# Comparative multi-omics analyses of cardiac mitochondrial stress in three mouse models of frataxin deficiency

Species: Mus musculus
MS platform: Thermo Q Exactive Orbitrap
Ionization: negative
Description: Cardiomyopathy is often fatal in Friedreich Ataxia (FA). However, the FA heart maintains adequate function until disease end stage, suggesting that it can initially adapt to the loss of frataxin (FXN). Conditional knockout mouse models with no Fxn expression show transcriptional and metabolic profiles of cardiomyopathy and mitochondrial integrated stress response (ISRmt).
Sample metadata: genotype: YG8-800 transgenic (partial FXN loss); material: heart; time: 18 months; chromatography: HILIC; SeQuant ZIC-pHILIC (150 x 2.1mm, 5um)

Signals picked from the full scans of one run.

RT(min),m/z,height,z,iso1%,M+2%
10.79,170.997,3.6e5,-,-,-
10.81,124.007,1.2e7,-,-,-
10.81,134.895,1.3e6,-,-,-
10.81,226.996,9.6e5,1,7,33
10.81,173.009,8.5e5,1,6,-
10.81,130.957,7.5e5,-,-,-
10.81,787.116,4.6e5,1,27,9
10.81,136.892,4.0e5,-,-,-
10.81,135.971,3.0e5,-,-,-
10.81,144.030,3.0e5,-,-,-
10.83,201.077,8.9e5,1,8,-
10.83,74.025,4.5e5,-,-,-
10.85,129.019,5.8e6,1,6,1
10.85,379.101,1.0e6,1,14,35
10.85,179.056,9.1e5,1,7,-
10.85,199.001,5.9e5,-,-,-
10.85,203.092,3.2e5,-,-,-
10.85,237.124,3.2e5,1,13,-
10.87,662.102,4.7e6,1,23,5
10.87,225.099,1.5e6,1,10,-
10.87,130.062,5.2e5,-,-,-
10.87,331.072,5.0e5,1,14,-
10.87,192.023,3.7e5,1,20,-
10.89,104.035,5.3e6,1,6,1
10.89,698.078,3.4e6,1,24,34
10.89,377.085,2.9e6,1,13,32
10.89,540.053,2.7e6,1,16,2
10.89,195.051,2.0e6,1,7,-
10.89,576.030,1.4e6,1,17,30
10.89,154.062,4.8e5,-,-,-
10.89,211.001,4.3e5,-,-,-
10.89,993.655,4.1e5,2,98,-
10.89,246.057,3.2e5,-,-,-
10.91,96.970,4.4e6,1,1,34
10.91,214.048,3.2e6,1,5,-
10.91,208.934,3.0e6,-,-,-
10.91,210.931,1.2e6,-,-,-
10.91,92.928,3.6e5,-,-,-
10.91,720.060,3.0e5,1,27,36
10.93,165.040,5.6e6,1,6,1
10.93,125.001,1.8e6,-,-,-
10.93,202.978,4.7e5,-,-,-
10.93,99.009,3.6e5,-,-,-
10.98,112.999,3.5e5,-,-,-
11.00,89.024,4.3e6,-,-,-
11.00,75.009,7.6e5,-,-,-
11.00,161.009,4.1e5,-,-,-
11.00,305.045,3.5e5,1,12,-
11.00,145.014,3.2e5,-,-,-
11.02,174.088,5.9e6,1,6,-
11.02,210.065,9.5e5,1,7,33
11.02,117.019,6.5e5,-,-,-
11.04,131.082,1.5e6,1,5,-
11.06,424.033,4.9e5,1,13,-
11.06,404.014,4.3e5,1,13,31
11.08,521.151,4.7e5,1,17,-
11.10,89.024,4.4e6,-,-,-
11.10,155.002,1.1e6,-,-,-
11.10,88.004,9.0e5,-,-,-
11.10,715.101,3.0e5,1,29,-
11.14,135.030,5.7e5,-,-,-
11.16,693.118,5.9e6,1,25,6
11.16,538.083,7.1e5,1,18,5
11.18,346.056,6.0e7,1,10,2
11.20,286.060,2.4e6,1,9,4
11.20,633.123,4.3e5,1,27,8
11.22,428.058,3.8e5,1,13,-
11.22,529.122,3.2e5,1,19,4
11.24,242.080,2.6e6,1,9,1
11.24,168.043,1.1e6,1,5,-
11.30,653.139,1.4e6,1,25,6
11.34,155.002,1.1e6,-,-,-
11.34,134.047,5.7e5,-,-,-
11.38,613.160,5.0e5,1,25,10
11.40,306.076,2.4e7,1,11,4
11.42,324.094,1.4e6,1,13,3
11.42,195.051,1.2e6,1,6,-
11.42,328.058,6.3e5,1,13,6
11.42,431.091,3.4e5,1,15,-
11.46,252.055,9.7e5,1,10,5
11.46,112.052,7.6e5,-,-,-
11.46,116.072,3.8e5,-,-,-
11.50,146.092,5.5e5,-,-,-
11.54,146.046,2.3e8,1,6,1
11.54,128.035,1.0e7,1,5,1
11.54,102.056,4.7e6,1,5,-
11.54,315.081,3.8e6,1,11,2
11.54,147.043,8.1e5,-,-,-
11.54,112.052,7.6e5,-,-,-
11.54,293.099,4.4e5,1,8,-
11.56,337.063,7.3e5,-,-,-
11.56,168.027,3.3e5,-,-,-
11.58,196.028,5.3e6,1,5,4
11.58,286.060,1.3e6,1,10,-
11.64,88.004,8.9e5,-,-,-
11.64,337.078,5.8e5,1,13,-
11.64,229.083,5.3e5,1,10,-
11.64,272.054,4.5e5,1,9,-
11.68,124.007,3.0e6,1,3,5
11.68,145.014,5.2e5,-,-,-
11.70,382.550,7.5e5,2,26,-
11.77,88.040,5.3e5,1,4,-
11.79,132.030,3.0e7,1,0,1
11.79,89.024,3.3e6,-,-,-
11.79,133.033,1.4e6,1,17,-
11.79,165.019,1.1e6,1,9,-
11.79,287.050,7.8e5,1,9,-
11.79,115.004,3.7e5,-,-,-
11.81,110.985,1.4e6,-,-,-
11.81,188.962,3.7e5,-,-,-
11.85,231.062,3.3e5,1,8,-
11.90,145.062,4.2e5,-,-,-
11.90,188.056,4.1e5,1,7,-
11.92,239.077,4.3e6,1,8,2
11.92,273.038,3.5e6,1,8,2
11.92,179.056,2.6e6,1,7,1
11.92,141.017,2.5e6,-,-,-
11.92,215.033,1.2e6,1,7,34
11.92,145.051,3.1e5,-,-,-
11.96,161.045,5.2e5,1,7,-
11.96,194.906,5.0e5,-,-,-
11.98,151.015,1.5e6,-,-,-
12.00,326.961,3.9e5,1,10,-
12.00,324.087,3.6e5,1,10,-
12.00,200.056,3.4e5,1,8,-
12.00,204.051,3.3e5,-,-,-
12.02,248.984,1.0e6,-,-,-
12.05,296.021,3.8e5,-,-,-
12.09,140.012,2.3e6,-,-,-
12.09,402.987,1.6e6,1,9,-
12.09,365.002,4.3e5,1,8,-
12.09,253.009,3.9e5,1,10,-
12.11,270.932,9.6e5,-,-,-
12.13,171.006,3.5e7,1,3,1
12.13,343.020,2.1e7,1,7,3
12.13,515.033,1.3e6,1,10,4
12.13,155.002,9.5e5,-,-,-
12.13,537.016,3.8e5,1,13,-
12.13,538.979,3.3e5,1,17,-
12.13,175.025,3.2e5,-,-,-
12.15,229.012,4.4e5,1,7,-
12.15,78.959,3.5e5,-,-,-
12.17,124.007,1.7e6,-,-,-
12.17,296.021,3.7e5,-,-,-
12.19,363.033,3.1e6,1,11,3
12.19,381.044,1.7e6,1,10,-
12.21,558.064,1.0e6,1,18,4
12.23,131.035,3.3e5,1,6,-
12.26,174.041,8.1e6,1,7,1
12.26,89.024,3.0e6,-,-,-
12.26,130.051,4.5e5,-,-,-
12.30,218.030,4.6e5,1,10,-
12.34,210.028,2.5e6,1,4,1
12.34,323.028,1.8e6,1,11,3
12.36,637.058,3.8e5,1,17,-
12.36,515.055,3.4e5,1,15,-
12.38,303.032,1.2e6,1,8,10
12.38,135.030,1.1e6,1,5,-
12.40,111.009,6.7e5,1,6,-
12.40,165.040,3.6e5,-,-,-
12.42,426.022,2.7e7,1,11,2
12.42,191.020,8.9e6,1,7,2
12.42,129.019,4.4e6,1,6,1
12.42,209.030,3.0e6,1,7,-
12.42,401.057,1.7e6,1,14,4
12.42,383.047,1.2e6,1,13,4
12.42,124.007,1.0e6,-,-,-
12.42,87.009,9.2e5,1,4,-
12.42,419.068,8.8e5,1,14,4
12.42,298.024,8.6e5,1,7,5
12.44,243.027,1.1e6,1,7,2
12.44,853.051,9.8e5,1,27,7
12.44,316.034,5.8e5,1,8,4
12.44,239.034,5.3e5,1,8,4
12.50,606.074,3.7e6,1,20,5
12.50,448.004,5.6e5,-,-,-
12.55,445.053,8.7e5,1,13,3
12.59,124.007,2.9e6,-,-,-
12.59,146.046,6.3e5,-,-,-
12.59,145.062,3.1e5,-,-,-
12.61,96.969,4.0e6,-,-,-
12.63,224.023,9.9e6,1,6,5
12.63,177.040,4.1e6,-,-,-
12.63,89.024,2.9e6,-,-,-
12.63,151.015,1.3e6,-,-,-
12.63,347.040,7.7e5,1,11,-
12.63,523.999,6.6e5,1,11,-
12.65,322.000,9.4e5,1,6,-
12.65,288.997,6.1e5,1,7,-
12.65,307.007,4.8e5,1,7,-
12.67,96.969,2.6e7,-,-,-
12.69,117.019,3.9e7,1,5,1
12.69,147.030,9.2e6,1,5,1
12.69,99.009,6.4e5,1,5,-
12.69,322.044,3.6e5,1,10,-
12.71,78.959,1.8e6,-,-,-
12.71,414.846,9.4e5,1,5,-
12.71,73.029,8.2e5,1,4,-
12.71,610.799,3.8e5,-,-,-
12.71,214.996,3.8e5,-,-,-
